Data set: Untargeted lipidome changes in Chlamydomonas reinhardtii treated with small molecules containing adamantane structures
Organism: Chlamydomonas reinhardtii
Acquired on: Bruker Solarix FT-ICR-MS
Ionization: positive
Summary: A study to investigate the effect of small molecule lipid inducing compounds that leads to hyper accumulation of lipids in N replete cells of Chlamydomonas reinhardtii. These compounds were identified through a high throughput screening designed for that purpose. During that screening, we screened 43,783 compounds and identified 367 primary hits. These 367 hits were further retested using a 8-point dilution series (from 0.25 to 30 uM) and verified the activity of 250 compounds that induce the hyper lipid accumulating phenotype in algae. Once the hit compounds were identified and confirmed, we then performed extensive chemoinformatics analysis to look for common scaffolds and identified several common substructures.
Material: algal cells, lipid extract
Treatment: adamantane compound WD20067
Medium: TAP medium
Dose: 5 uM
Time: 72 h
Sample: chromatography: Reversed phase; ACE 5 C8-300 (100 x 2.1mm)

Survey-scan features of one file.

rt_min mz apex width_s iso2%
28.19 236.853 2.2e6 25 -
28.20 871.522 3.6e6 58 -
28.20 931.587 2.8e6 12 -
28.21 438.360 6.3e6 15 -
28.21 1659.009 4.6e6 17 -
28.21 978.649 3.8e6 14 29
28.21 254.195 2.8e6 82 -
28.23 978.831 9.1e6 15 -
28.23 978.734 6.2e6 13 28
28.23 1004.741 5.1e6 16 -
28.23 1927.900 4.2e6 4 -
28.23 902.762 2.7e6 3 -
28.23 918.818 1.8e6 7 -
28.24 368.258 8.0e6 6 -
28.24 425.355 6.9e6 15 -
28.25 876.561 6.0e6 14 -
28.25 438.378 3.9e6 15 -
28.25 737.703 3.4e6 9 -
28.25 438.391 3.1e6 11 -
28.25 872.524 2.4e6 29 -
28.25 918.797 2.2e6 15 -
28.26 1657.003 7.7e6 15 -
28.26 381.304 7.6e6 33 -
28.26 850.559 6.6e6 13 -
28.26 736.292 5.2e6 4 -
28.26 820.633 5.0e6 41 -
28.26 425.371 4.3e6 15 -
28.26 820.586 4.1e6 66 -
28.26 425.383 3.6e6 12 -
28.26 980.838 2.6e6 15 -
28.26 1595.289 2.1e6 14 -
28.26 1656.474 1.9e6 17 -
28.27 184.146 8.9e6 4 -
28.27 736.738 7.1e6 16 -
28.27 852.744 6.2e6 13 -
28.27 1569.281 2.6e6 14 -
28.28 254.208 2.6e6 28 -
28.29 236.864 2.2e6 27 -
28.29 245.563 2.1e6 31 -
28.29 763.360 1.9e6 15 -
28.30 736.774 5.7e6 23 -
28.30 736.249 3.4e6 8 -
28.30 736.795 3.1e6 6 -
28.30 184.405 2.6e6 11 -
28.30 712.440 2.0e6 28 -
28.30 736.861 2.0e6 13 -
28.30 190.653 1.9e6 48 -
28.31 768.568 3.4e6 35 -
28.31 1923.760 3.0e6 11 -
28.31 355.257 2.8e6 29 -
28.33 236.858 3.9e6 11 -
28.33 824.723 3.9e6 15 -
28.34 711.437 7.6e6 29 -
28.34 381.267 4.1e6 39 -
28.34 824.681 3.0e6 12 -
28.34 738.668 2.1e6 17 -
28.34 1460.877 1.9e6 33 -
28.35 184.164 6.7e6 7 -
28.35 254.201 5.4e6 13 -
28.35 736.231 2.6e6 8 -
28.35 736.892 1.9e6 12 -
28.36 254.189 2.2e6 38 -
28.36 738.365 2.1e6 44 -
28.38 931.610 2.7e6 8 -
28.38 1445.724 2.6e6 36 -
28.38 765.556 2.3e6 51 -
28.39 736.314 7.9e6 23 -
28.39 1627.990 2.1e6 14 -
28.39 763.684 1.8e6 12 -
28.40 153.981 3.6e6 13 -
28.40 184.405 3.3e6 7 -
28.40 153.984 3.1e6 7 -
28.40 190.649 2.2e6 64 -
28.40 1498.725 2.0e6 47 -
28.41 245.853 4.8e6 32 -
28.41 369.265 2.3e6 41 -
28.41 1259.248 1.8e6 12 -
28.44 736.088 2.6e6 20 -
28.44 1449.138 2.1e6 25 -
28.45 1498.149 8.8e6 30 44
28.45 737.267 2.4e6 10 -
28.46 794.463 6.6e6 35 -
28.46 184.396 6.2e6 47 -
28.46 254.201 5.3e6 27 -
28.46 397.322 3.9e6 6 -
28.46 184.405 3.5e6 6 -
28.46 739.446 2.8e6 40 -
28.46 737.245 2.2e6 13 -
28.46 153.976 1.9e6 28 -
28.47 1728.249 1.9e6 11 -
28.48 1032.574 8.8e6 12 27
28.48 516.399 6.9e6 13 -
28.48 516.425 5.4e6 12 -
28.48 930.609 5.0e6 45 -
28.48 736.269 4.8e6 14 -
28.48 795.651 4.7e6 15 -
28.48 516.441 3.5e6 14 -
28.48 245.875 2.3e6 15 -
28.48 758.575 2.3e6 24 -
28.48 648.065 2.0e6 7 -
28.48 503.369 1.9e6 12 -
28.49 1751.385 6.7e6 13 83
28.49 1009.771 2.6e6 13 -
28.49 344.291 2.1e6 12 -
28.50 1725.374 8.5e6 13 75
28.50 184.400 6.1e6 41 -
28.50 503.434 4.1e6 14 -
28.50 796.625 3.7e6 59 -
28.50 1724.800 2.0e6 14 84
28.51 503.419 6.2e6 13 -
28.51 335.620 2.5e6 13 -
28.53 503.394 8.5e6 13 -
28.53 904.806 1.8e6 11 -
28.54 736.834 2.8e6 23 -
28.54 904.774 2.1e6 11 -
28.55 764.618 4.9e6 26 -
28.55 368.235 4.7e6 8 -
28.55 1927.891 4.2e6 19 -
28.55 736.238 2.8e6 12 -
28.55 795.467 2.6e6 47 -
28.56 737.666 8.9e6 50 -
28.56 931.614 3.3e6 7 -
28.56 737.323 3.1e6 55 -
28.56 369.299 3.0e6 4 -
28.56 1923.751 3.0e6 16 -
28.56 710.638 1.9e6 18 -
28.57 878.763 7.9e6 13 22
28.57 1932.049 5.2e6 28 -
28.57 822.657 4.8e6 55 -
28.57 1940.414 4.7e6 28 -
28.57 737.788 2.8e6 21 -
28.58 878.715 6.8e6 14 23
28.58 878.643 2.4e6 15 -
28.58 736.191 1.9e6 27 -
28.59 852.751 2.8e6 10 -
28.59 736.818 2.6e6 23 -
28.59 765.594 2.3e6 69 -
28.60 821.655 8.3e6 62 -
28.60 736.763 5.7e6 5 -
28.61 1936.221 5.9e6 28 -
28.61 736.284 5.6e6 7 -
28.61 762.360 3.0e6 28 -
28.61 1497.722 2.0e6 53 -
28.61 736.887 1.9e6 8 -
28.63 1446.044 5.7e6 17 -
28.63 822.610 4.6e6 69 -
28.63 852.705 2.6e6 12 -
28.63 736.093 2.2e6 5 -
28.63 821.490 1.8e6 49 -
28.64 758.513 6.7e6 60 -
28.64 1471.910 5.0e6 27 52
28.64 930.518 4.6e6 67 -
28.64 184.405 3.7e6 30 -
28.64 1944.623 2.9e6 28 -
28.64 737.260 2.3e6 21 -
28.65 153.982 4.6e6 29 -
28.65 153.984 3.9e6 25 -
28.65 648.005 2.7e6 6 -
28.65 153.978 2.5e6 39 -
28.65 153.988 1.9e6 25 -
28.66 1471.724 7.7e6 47 -
28.66 762.725 2.3e6 24 -
28.66 397.814 2.0e6 52 -
28.66 737.825 2.0e6 8 -
28.67 184.164 8.4e6 17 -
28.67 246.198 2.9e6 39 -
28.67 931.523 2.6e6 59 -
28.68 369.291 8.7e6 51 -
28.68 245.878 4.6e6 41 -
28.68 737.769 2.9e6 20 -
28.68 1398.990 2.2e6 59 50
28.69 1473.730 3.8e6 45 -
28.69 1611.008 3.1e6 16 49
28.69 762.677 3.0e6 17 -
28.69 368.756 2.6e6 29 -
28.69 736.081 2.2e6 21 -
28.70 759.517 3.1e6 59 -
28.70 1448.049 2.2e6 15 -
28.71 245.870 8.2e6 31 -
28.71 821.607 7.6e6 80 -
28.71 1923.790 2.9e6 11 -
28.72 368.244 8.1e6 27 -
28.72 184.141 4.7e6 21 -
28.72 397.312 3.9e6 45 -
28.72 184.138 2.4e6 15 -
28.74 930.583 5.6e6 37 -
28.74 1458.795 3.4e6 10 -
28.74 737.301 2.2e6 15 -
28.76 736.740 7.0e6 24 -
28.76 647.924 2.7e6 4 -
28.76 648.393 2.3e6 3 -
28.76 647.455 2.2e6 4 -
28.77 736.344 8.4e6 7 -
28.77 794.520 7.0e6 100 15
28.77 1035.893 5.7e6 14 -
28.78 737.699 4.9e6 19 -
28.78 796.582 3.4e6 61 -
28.78 1035.689 2.4e6 12 -
28.79 245.869 7.8e6 25 -
28.79 1458.875 3.7e6 6 -
